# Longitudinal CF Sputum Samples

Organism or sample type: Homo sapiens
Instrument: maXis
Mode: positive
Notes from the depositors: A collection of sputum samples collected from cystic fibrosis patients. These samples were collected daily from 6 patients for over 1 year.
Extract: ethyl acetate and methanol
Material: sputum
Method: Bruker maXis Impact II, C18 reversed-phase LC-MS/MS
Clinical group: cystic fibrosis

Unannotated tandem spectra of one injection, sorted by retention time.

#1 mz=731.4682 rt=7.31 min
382.2692 (100), 184.0726 (73), 268.2262 (63), 467.3565 (39), 495.3511 (26), 383.2712 (22), 339.2887 (14), 86.0966 (14), 450.3296 (13), 237.1230 (12), 87.0543 (12), 338.2757 (12), 496.3595 (11), 200.1383 (10), 468.3629 (10), 269.2279 (9), 228.1347 (8), 233.1656 (8), 337.2730 (7), 589.5626 (6), 340.2926 (6), 211.2057 (6)

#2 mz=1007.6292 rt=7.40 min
482.3217 (100), 341.3043 (40), 483.3265 (28), 464.3127 (17), 524.3683 (6), 342.3048 (6), 526.3027 (6), 421.2679 (5), 465.3142 (4), 484.3347 (4), 184.0654 (4)

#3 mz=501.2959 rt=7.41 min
461.2621 (100), 341.3015 (13), 443.2520 (13), 361.2715 (7), 120.9671 (5), 495.2328 (5), 166.0871 (4), 462.2674 (4), 195.0060 (4)

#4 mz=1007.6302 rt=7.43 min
524.3686 (100), 525.3723 (32), 482.3230 (21), 483.3267 (9), 341.3004 (7), 464.3116 (6), 184.0740 (5), 526.3716 (4), 506.3568 (3)

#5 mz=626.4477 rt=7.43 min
268.2246 (100), 382.2674 (56), 228.1284 (37), 211.2028 (36), 138.0571 (32), 264.2707 (26), 87.0557 (24), 200.1365 (19), 341.3019 (19), 183.1149 (17), 167.0303 (16), 383.2717 (16), 256.2671 (15), 353.2104 (14), 109.1008 (13), 172.0675 (12), 184.0749 (12), 245.1876 (12), 204.0853 (12), 137.1310 (11), 335.2056 (10), 181.0882 (10)

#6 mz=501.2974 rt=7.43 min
461.2637 (100), 341.3023 (16), 443.2445 (15), 361.2743 (14), 444.2527 (7), 363.2987 (7), 477.2232 (7), 462.2535 (5), 362.2709 (5), 381.3025 (5), 129.0614 (4), 176.9910 (4), 211.1820 (4), 225.1186 (4), 172.1075 (4), 196.0695 (4), 209.1214 (4), 123.1150 (3), 84.0825 (3), 486.5263 (3), 119.0888 (3), 156.0619 (3)

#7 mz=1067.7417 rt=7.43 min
1067.7357 (100), 546.3522 (32), 524.3737 (16), 482.3197 (9), 609.4367 (8), 948.6954 (7), 547.3547 (7), 810.5850 (6), 525.3774 (5), 835.5833 (5), 837.6160 (5), 608.4336 (4), 467.3593 (4), 768.6102 (4), 487.2842 (4), 742.5806 (4), 789.6187 (4), 184.0751 (3), 342.3007 (3), 496.4135 (3), 606.5534 (3), 744.5042 (3)

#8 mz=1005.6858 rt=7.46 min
524.3675 (100), 525.3721 (41), 526.3758 (13), 482.3239 (11), 546.3591 (10), 184.0728 (9), 104.1021 (6), 341.2963 (5), 464.3092 (5), 547.3461 (4), 547.3725 (4), 628.5410 (4), 339.2928 (4), 185.1547 (4), 660.2992 (3), 937.9583 (3), 506.3452 (3), 449.2881 (3), 765.3977 (3), 694.8481 (3), 454.2065 (3), 343.2341 (3)

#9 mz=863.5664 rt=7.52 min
603.5325 (100), 604.5376 (32), 601.5175 (30), 605.5408 (23), 184.0692 (16), 264.2687 (14), 520.5222 (13), 602.5273 (13), 401.3392 (7), 109.0999 (6), 844.6221 (6), 400.3396 (5), 341.2971 (5), 521.5104 (5), 602.6031 (4), 265.2766 (4), 264.2447 (4), 265.2466 (4), 502.4903 (4), 845.6155 (4), 284.2913 (4), 789.6571 (4)

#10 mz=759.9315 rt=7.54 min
184.0733 (100), 274.0894 (12), 366.1393 (9), 204.0854 (8), 292.1021 (7), 185.0749 (6), 577.5203 (5), 520.5123 (4), 502.4937 (4), 657.2211 (3), 275.0913 (3)

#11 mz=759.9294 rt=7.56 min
184.0724 (100), 274.0916 (9), 366.1409 (7), 185.0764 (5), 204.0877 (5), 292.1010 (4), 577.5177 (3), 520.5128 (3)

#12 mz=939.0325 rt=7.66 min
939.0318 (100), 520.5059 (29), 366.1396 (29), 657.2438 (28), 408.2951 (26), 510.3949 (23), 466.3248 (19), 204.0860 (19), 274.0887 (16), 532.3635 (15), 409.2946 (13), 292.1032 (11), 478.3199 (9), 508.3653 (9), 293.1169 (9), 538.5140 (9), 845.6193 (9), 427.3627 (8), 138.0596 (8), 934.9544 (7), 521.5157 (7), 844.6152 (7)

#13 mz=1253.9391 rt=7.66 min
788.6163 (100), 466.3250 (55), 789.6131 (48), 510.3909 (36), 786.6121 (31), 508.3730 (21), 787.5995 (21), 790.6180 (21), 530.3690 (14), 603.5432 (12), 184.0713 (12), 509.3800 (11), 784.5919 (11), 810.5891 (11), 348.1884 (9), 467.3283 (9), 627.5359 (9), 747.5980 (9), 292.1132 (8), 546.7485 (8), 366.1360 (8), 727.5776 (8)

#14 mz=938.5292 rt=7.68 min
938.5275 (100), 366.1388 (50), 657.2213 (15), 292.1001 (13), 426.3632 (13), 274.0881 (11), 850.4839 (11), 466.3169 (9), 520.5143 (8), 569.2202 (8), 384.1450 (8), 530.3531 (7), 171.1072 (7), 204.0677 (7), 427.3696 (6), 184.0726 (6), 667.6976 (6), 531.3618 (6), 710.3792 (6), 898.4919 (6), 527.2363 (6), 890.9379 (6)

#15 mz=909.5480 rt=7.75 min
283.0176 (100), 629.5459 (50), 649.5162 (24), 628.5330 (19), 287.1383 (18), 650.5213 (13), 184.0728 (10), 536.4153 (9), 630.5447 (9), 906.4858 (9), 631.5679 (8), 906.8092 (8), 185.0772 (7), 653.5503 (7), 417.2124 (7), 284.0228 (7), 654.5596 (7), 453.2312 (7), 905.8001 (7), 493.3466 (7), 627.5453 (6), 867.4772 (6)

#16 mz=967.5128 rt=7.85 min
237.1231 (100), 967.5104 (53), 628.5995 (26), 955.5407 (24), 366.1365 (20), 705.2973 (19), 956.0475 (19), 577.2516 (18), 319.1314 (17), 706.2894 (17), 881.4884 (17), 782.3792 (16), 120.0811 (16), 792.4601 (16), 238.1237 (14), 492.3394 (13), 783.3795 (12), 650.8354 (12), 610.5858 (12), 804.3552 (11), 504.1725 (11), 804.4003 (11)

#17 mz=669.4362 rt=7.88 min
168.0643 (100), 204.0877 (98), 138.0553 (91), 264.2684 (86), 630.6185 (77), 366.1365 (53), 186.0733 (48), 612.6066 (30), 631.6282 (20), 265.2714 (18), 367.1418 (17), 613.6113 (14), 600.6005 (14), 667.3373 (11), 205.0997 (10), 282.2744 (9), 126.0572 (8), 667.5204 (8), 139.0565 (8), 265.3019 (8), 368.1470 (8), 339.1364 (8)

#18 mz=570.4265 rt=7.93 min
237.1585 (100), 329.1481 (66), 181.0955 (64), 385.2089 (58), 441.2721 (52), 442.2779 (17), 219.1704 (14), 238.1668 (11), 163.1102 (10), 386.2101 (9), 330.1477 (9), 220.1733 (8), 553.3995 (6), 151.0723 (6), 293.2192 (6), 240.0202 (5), 181.1300 (4), 443.2960 (4), 111.1182 (4), 143.1140 (4), 239.0944 (4), 280.1956 (4)

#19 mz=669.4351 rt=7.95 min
138.0549 (100), 204.0856 (84), 264.2665 (67), 630.6199 (57), 168.0643 (47), 366.1377 (45), 186.0739 (34), 612.6104 (31), 265.2659 (25), 631.6265 (18), 169.0683 (14), 126.0526 (11), 613.6069 (11), 205.0875 (11), 614.6122 (9), 282.2781 (9), 629.6204 (8), 257.1716 (8), 140.0670 (7), 367.1451 (7), 589.4326 (7), 633.6326 (6)

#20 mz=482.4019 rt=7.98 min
308.3301 (100), 309.3358 (46), 310.3349 (17), 195.1228 (13), 256.0225 (12), 335.0071 (11), 165.0866 (10), 175.1079 (10), 283.1764 (10), 480.2677 (9), 339.2984 (9), 169.0424 (8), 161.1299 (8), 465.0294 (8), 127.1105 (8), 356.1727 (8), 326.3435 (8), 289.1378 (8), 313.1558 (8), 480.3099 (8), 195.0946 (7), 344.3129 (7)

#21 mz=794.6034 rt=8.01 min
184.0732 (100), 606.5481 (12), 605.5504 (11), 185.0786 (10), 607.5549 (6), 794.6038 (5), 186.0771 (4), 735.5231 (3)

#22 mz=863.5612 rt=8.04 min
603.5334 (100), 604.5331 (69), 184.0739 (31), 601.5161 (26), 602.5215 (14), 605.5532 (12), 283.0128 (10), 606.5404 (10), 860.6279 (8), 265.2636 (8), 121.1006 (6), 521.5193 (6), 264.2637 (5), 854.9862 (5), 165.1626 (5), 408.2926 (4), 604.6080 (4), 115.0739 (4), 341.3002 (4), 158.0947 (4), 580.2778 (4), 861.6267 (4)

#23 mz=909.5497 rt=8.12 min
283.0192 (100), 909.5447 (53), 629.5420 (49), 628.5331 (32), 184.0758 (26), 630.5493 (25), 627.5404 (14), 814.4346 (11), 844.5170 (10), 649.5301 (10), 653.5456 (10), 341.3069 (10), 443.2546 (8), 650.5254 (8), 651.5290 (7), 129.0984 (7), 631.5591 (7), 458.2230 (7), 480.3605 (7), 907.1503 (7), 313.2701 (7), 113.0608 (7)

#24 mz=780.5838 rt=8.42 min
184.0728 (100), 361.2736 (17), 389.3018 (14), 146.9811 (9), 387.2870 (8), 597.4836 (7), 185.0760 (6), 390.3107 (5), 388.2914 (5), 135.1189 (4), 721.4710 (4), 601.5212 (4), 363.2951 (4), 637.5568 (3), 109.1026 (3), 575.5021 (3), 639.5676 (3)

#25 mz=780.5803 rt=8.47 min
184.0731 (100), 146.9812 (31), 361.2731 (27), 721.4794 (16), 597.4888 (16), 389.3051 (12), 598.4837 (10), 575.5046 (10), 387.2874 (9), 639.5704 (8), 185.0763 (7), 337.2728 (7), 722.4850 (6), 723.4916 (6), 723.5342 (5), 599.5004 (5), 186.0774 (5), 362.2779 (4), 420.3202 (4), 641.5930 (4), 203.1835 (3), 390.3107 (3)

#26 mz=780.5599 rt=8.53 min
184.0726 (100), 361.2730 (19), 146.9818 (18), 780.5519 (15), 721.4758 (13), 389.3039 (11), 597.4845 (9), 575.4999 (7), 387.2907 (4), 639.5694 (4), 362.2790 (4), 185.0751 (3), 418.3046 (3), 119.0847 (3), 723.4865 (3), 599.4969 (3), 390.3127 (3)

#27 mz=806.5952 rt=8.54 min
184.0725 (100), 146.9806 (21), 751.5253 (16), 361.2743 (15), 749.5078 (13), 185.0768 (12), 625.5158 (11), 627.5311 (9), 623.4926 (7), 747.4937 (7), 804.5532 (6), 389.3080 (5), 362.2724 (5), 605.5464 (5), 624.5038 (4), 603.5375 (4), 626.5151 (4), 186.0839 (4), 446.3346 (3)

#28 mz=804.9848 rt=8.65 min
184.0723 (100), 223.1075 (60), 801.6549 (47), 802.6581 (33), 495.3479 (24), 361.2740 (21), 382.2698 (15), 362.2777 (15), 802.5860 (12), 468.3621 (11), 665.5988 (11), 467.3686 (10), 521.3156 (9), 120.0810 (9), 496.3507 (9), 800.6555 (9), 636.8869 (9), 747.5091 (7), 767.4749 (7), 693.4294 (6), 444.3242 (6), 389.3094 (6)

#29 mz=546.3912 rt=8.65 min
374.3768 (100), 392.3869 (41), 546.3992 (16), 119.0831 (12), 290.2829 (12), 276.2684 (11), 184.0717 (10), 393.3945 (9), 375.3862 (9), 472.3658 (9), 376.3774 (7), 155.0101 (6), 263.1270 (6), 375.4278 (5), 98.9847 (5), 149.1280 (5), 141.1299 (5), 528.3843 (5), 191.1795 (4), 325.1257 (4), 139.1149 (4), 111.0470 (4)

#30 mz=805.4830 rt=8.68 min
184.0723 (100), 223.1079 (34), 361.2730 (29), 801.6584 (21), 802.6589 (19), 362.2748 (18), 382.2646 (14), 747.4858 (14), 446.3384 (12), 224.1096 (10), 120.0770 (9), 495.3504 (9), 185.0764 (9), 766.9557 (9), 803.6614 (9), 663.5699 (8), 186.0828 (8), 467.3562 (8), 803.5959 (7), 385.2729 (7), 383.2766 (7), 665.5736 (7)

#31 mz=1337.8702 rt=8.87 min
366.1385 (100), 367.1424 (26), 630.6083 (10), 690.2493 (8), 788.6137 (4), 528.1940 (4), 759.5696 (4), 648.6127 (4), 204.0853 (3), 368.1431 (3), 366.3191 (3), 808.5552 (3), 810.5980 (3), 435.2609 (3), 184.0694 (3), 811.5858 (3), 795.6180 (3)

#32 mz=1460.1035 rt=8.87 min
758.5633 (100), 759.5674 (45), 760.5751 (14), 184.0722 (12), 762.5935 (6), 733.5573 (5), 679.5314 (4), 784.5721 (4), 732.5528 (3), 717.5892 (3), 703.5626 (3), 800.5636 (3)

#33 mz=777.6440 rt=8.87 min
184.0731 (100), 774.6342 (35), 775.6386 (29), 361.2721 (16), 773.6245 (9), 185.0758 (8), 721.4747 (6), 389.3024 (5), 420.3224 (4), 385.2722 (4), 387.2868 (4), 362.2779 (4), 639.5658 (4), 637.5533 (3), 392.2885 (3)

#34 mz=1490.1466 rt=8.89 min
788.6110 (100), 789.6144 (61), 758.5729 (51), 784.5786 (42), 759.5641 (26), 786.5931 (25), 785.5975 (24), 787.5948 (19), 703.5471 (17), 761.5748 (17), 184.0679 (14), 790.6326 (12), 846.6467 (11), 289.2931 (9), 1490.1520 (9), 814.6986 (9), 706.5416 (9), 766.5742 (8), 702.5534 (8), 762.6140 (7), 800.6415 (7), 1172.7135 (7)

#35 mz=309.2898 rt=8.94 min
309.2893 (100), 135.1165 (13), 98.0466 (11), 131.0852 (11), 220.1715 (9), 95.0855 (7), 145.1055 (7), 225.1959 (6), 104.0551 (6), 135.1548 (5), 253.2312 (5), 226.0748 (5), 97.0896 (5), 111.0555 (5), 209.1563 (5), 307.1043 (4), 142.0373 (4), 296.0632 (4)

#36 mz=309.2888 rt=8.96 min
309.2905 (100), 97.0389 (13), 111.0535 (12), 99.0527 (9), 97.0659 (9), 149.1331 (8), 85.0345 (7), 228.2280 (6), 207.1669 (6), 237.1274 (6), 252.1370 (5), 155.0173 (5), 239.2123 (4), 105.0698 (4), 264.2747 (4)

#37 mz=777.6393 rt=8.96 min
184.0729 (100), 774.6351 (45), 775.6373 (34), 361.2729 (29), 721.4769 (18), 773.6248 (10), 389.3050 (9), 185.0766 (8), 385.2724 (7), 639.5688 (7), 420.3226 (6), 722.4825 (6), 418.3072 (5), 637.5525 (5), 362.2747 (4), 597.4847 (4), 392.2911 (4), 387.2875 (3)

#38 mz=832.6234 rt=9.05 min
184.0728 (100), 776.5887 (34), 361.2730 (24), 185.0760 (16), 652.5957 (15), 830.5744 (11), 775.5176 (10), 472.3523 (10), 651.5164 (9), 387.2887 (8), 362.2692 (8), 774.5754 (8), 146.9812 (7), 777.5937 (7), 388.2939 (7), 653.5377 (7), 648.5090 (6), 773.5547 (6), 262.2497 (6), 653.5928 (6), 832.6292 (6), 490.4633 (5)

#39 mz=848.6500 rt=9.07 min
184.0731 (100), 848.6520 (21), 789.5752 (12), 846.6282 (7), 787.5587 (5), 790.5788 (5), 185.0762 (5), 146.9822 (4), 788.5652 (3)

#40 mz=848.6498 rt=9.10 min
184.0727 (100), 848.6498 (14), 846.6310 (7), 789.5763 (7), 787.5689 (4), 790.5751 (4), 185.0768 (3)

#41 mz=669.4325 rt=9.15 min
184.0726 (100), 138.0540 (15), 264.2653 (9), 168.0647 (6), 630.6196 (4), 612.6080 (3)

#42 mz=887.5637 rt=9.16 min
627.5309 (100), 184.0717 (55), 629.5469 (31), 628.5339 (28), 342.3100 (20), 341.3026 (18), 605.5422 (14), 884.6027 (13), 267.2639 (11), 283.0210 (10), 137.1323 (9), 91.0512 (9), 843.9737 (9), 93.0680 (9), 735.4722 (8), 703.4971 (8), 207.2093 (8), 629.6392 (8), 219.1379 (8), 383.0020 (8), 682.2985 (8), 361.2840 (7)

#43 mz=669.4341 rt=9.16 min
184.0731 (100), 667.5253 (14), 138.0562 (6), 204.0872 (5), 264.2830 (4), 312.2538 (4), 180.0368 (4), 667.3995 (3), 124.9997 (3), 169.0645 (3), 139.0605 (3), 297.1281 (3), 666.4117 (3), 391.1917 (3)

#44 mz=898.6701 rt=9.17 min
184.0719 (100), 898.6721 (31), 839.5937 (19), 837.5769 (14), 784.5743 (13), 124.9954 (12), 514.3514 (11), 164.0132 (10), 246.1320 (10), 728.6027 (10), 325.1616 (10), 639.5233 (9), 716.6088 (9), 895.3052 (9), 236.1225 (9), 592.4338 (9), 86.0982 (8), 688.4930 (8), 714.5780 (8), 896.6612 (8), 253.1377 (8), 695.5043 (8)

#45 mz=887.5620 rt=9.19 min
627.5309 (100), 184.0723 (63), 628.5341 (34), 629.5524 (28), 341.3062 (25), 630.5763 (9), 203.1785 (9), 631.5599 (9), 267.2681 (8), 342.3096 (7), 887.5672 (6), 395.3035 (6), 283.0172 (5), 374.2438 (5), 449.2603 (5), 343.3242 (5), 168.0473 (5), 504.4280 (5), 185.1104 (5), 285.0198 (5), 461.4998 (5), 722.3989 (4)

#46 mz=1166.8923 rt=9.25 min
758.5664 (100), 759.5718 (33), 184.0719 (32), 762.5998 (15), 780.5543 (14), 806.5676 (10), 811.6020 (10), 768.5865 (10), 781.5513 (9), 784.5847 (9), 760.5735 (9), 760.6093 (8), 788.6068 (7), 810.5923 (6), 796.6175 (6), 785.5831 (6), 788.5522 (5), 772.6287 (4), 809.5764 (4), 794.6156 (4), 807.5795 (4), 764.6086 (4)

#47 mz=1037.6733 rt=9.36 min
492.4778 (100), 204.0861 (50), 780.5489 (41), 264.2652 (26), 792.5932 (20), 654.5168 (20), 810.6039 (17), 184.0717 (17), 655.5363 (15), 254.2476 (14), 795.5967 (13), 807.5746 (13), 781.5591 (13), 836.6020 (13), 236.2433 (12), 783.5630 (12), 361.2782 (12), 784.5741 (11), 493.4786 (11), 366.1315 (10), 782.5667 (10), 740.5492 (9)

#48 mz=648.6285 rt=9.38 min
264.2677 (100), 184.0729 (73), 265.2706 (30), 257.1759 (12), 125.0000 (11), 137.1343 (10), 282.2802 (9), 365.1547 (8), 205.0280 (8), 553.2347 (7), 97.1022 (7), 320.7009 (7), 201.1498 (7), 163.1416 (7), 340.2058 (7), 217.0448 (7), 266.2851 (7), 340.3062 (7), 401.1756 (6), 403.3101 (6), 433.3534 (6), 295.1664 (6)

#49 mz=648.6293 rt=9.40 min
264.2646 (100), 184.0717 (56), 252.2625 (49), 265.2692 (28), 283.2867 (16), 341.3052 (11), 362.1691 (11), 253.0994 (10), 97.1038 (10), 147.1176 (9), 427.2553 (9), 139.0726 (9), 257.1798 (9), 207.1382 (8), 104.1059 (8), 253.1514 (8), 215.0148 (8), 236.2287 (7), 419.2952 (7), 613.6225 (7), 282.2868 (7), 631.5817 (7)

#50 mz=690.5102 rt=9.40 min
184.0711 (100), 549.4863 (87), 550.4799 (19), 690.5201 (14), 551.4842 (12), 405.3305 (11), 123.0441 (11), 195.0937 (11), 203.1203 (10), 336.1716 (9), 452.2506 (9), 265.2458 (9), 225.1062 (8), 251.0894 (8), 136.1174 (8), 329.1599 (8), 354.3297 (7), 485.3545 (7), 687.5588 (6), 254.2479 (6), 375.1702 (6), 334.1982 (6)

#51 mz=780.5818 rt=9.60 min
184.0729 (100), 361.2740 (22), 146.9809 (8), 641.5845 (7), 597.4854 (6), 362.2745 (6), 721.4746 (6), 420.3218 (5), 389.3037 (5), 185.0763 (4), 387.2896 (4), 639.5707 (3)

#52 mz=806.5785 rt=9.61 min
184.0730 (100), 806.5677 (23), 361.2717 (20), 146.9809 (18), 747.4869 (18), 623.5007 (12), 751.5294 (11), 627.5311 (9), 446.3403 (9), 748.4915 (9), 387.2868 (8), 601.5248 (8), 185.0745 (7), 624.5019 (7), 119.0852 (5), 605.5443 (5), 388.2888 (5), 362.2834 (4), 749.4987 (4), 602.5222 (4), 203.1784 (4), 389.3031 (3)

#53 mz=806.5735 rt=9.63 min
184.0721 (100), 806.5655 (33), 146.9811 (28), 361.2725 (23), 623.4980 (18), 747.4937 (17), 751.5226 (15), 627.5283 (12), 748.4968 (10), 387.2841 (9), 389.3018 (8), 624.5110 (6), 749.4995 (6), 362.2777 (6), 446.3357 (6), 601.5214 (5), 185.0775 (5), 388.2926 (4), 625.5132 (4), 750.5049 (4), 605.5461 (4), 665.5886 (4)

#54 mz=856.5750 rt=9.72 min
184.0729 (100), 856.5718 (24), 185.0760 (9), 854.6931 (6), 853.6894 (5), 852.6782 (4)

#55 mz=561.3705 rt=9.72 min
561.3672 (100), 559.4216 (26), 298.1286 (11), 184.0771 (11), 113.0545 (10), 95.0830 (10), 197.1304 (10), 122.1076 (10), 132.0869 (10), 141.0524 (10), 195.0925 (10), 137.1000 (9), 334.2823 (9), 126.0410 (9), 109.0286 (9), 279.2040 (9), 253.0988 (9), 500.3698 (9), 236.1497 (8), 290.1105 (8), 505.4123 (8), 251.1284 (8)

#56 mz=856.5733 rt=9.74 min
184.0733 (100), 856.5748 (37), 185.0763 (9), 854.7004 (4), 853.6907 (3)

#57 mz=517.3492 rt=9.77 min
517.3503 (100), 473.3597 (9), 132.0992 (9), 113.0598 (6), 123.0849 (6), 165.0479 (6), 221.0422 (6), 284.2618 (6), 172.9993 (5), 468.8449 (5), 305.1349 (5), 264.2628 (5), 483.3870 (5), 115.0713 (4), 183.9822 (4), 307.1854 (4), 175.0792 (4), 293.2402 (4), 445.3553 (4), 471.3341 (4), 137.0188 (4), 460.3386 (4)

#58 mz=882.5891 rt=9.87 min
184.0726 (100), 882.5929 (66), 185.0741 (11), 878.6938 (9), 879.6934 (7), 880.6999 (7), 186.0775 (4), 305.9782 (4), 603.5284 (3)

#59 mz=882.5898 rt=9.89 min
184.0729 (100), 882.5892 (66), 879.6907 (9), 283.0191 (7), 185.0757 (6), 341.2948 (5), 878.6945 (5), 880.7400 (4), 880.5881 (3)

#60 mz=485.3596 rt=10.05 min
485.3591 (100), 375.2074 (37), 319.1425 (27), 263.0821 (12), 326.2844 (11), 376.2136 (9), 431.2739 (6), 320.1519 (5), 380.3363 (4), 327.2876 (3), 381.3392 (3), 187.0513 (2), 151.1503 (2), 123.0467 (2), 144.0977 (2), 309.2629 (2), 225.1551 (2), 320.2323 (2), 243.1220 (2), 468.3583 (2), 174.0988 (2), 191.1521 (2)
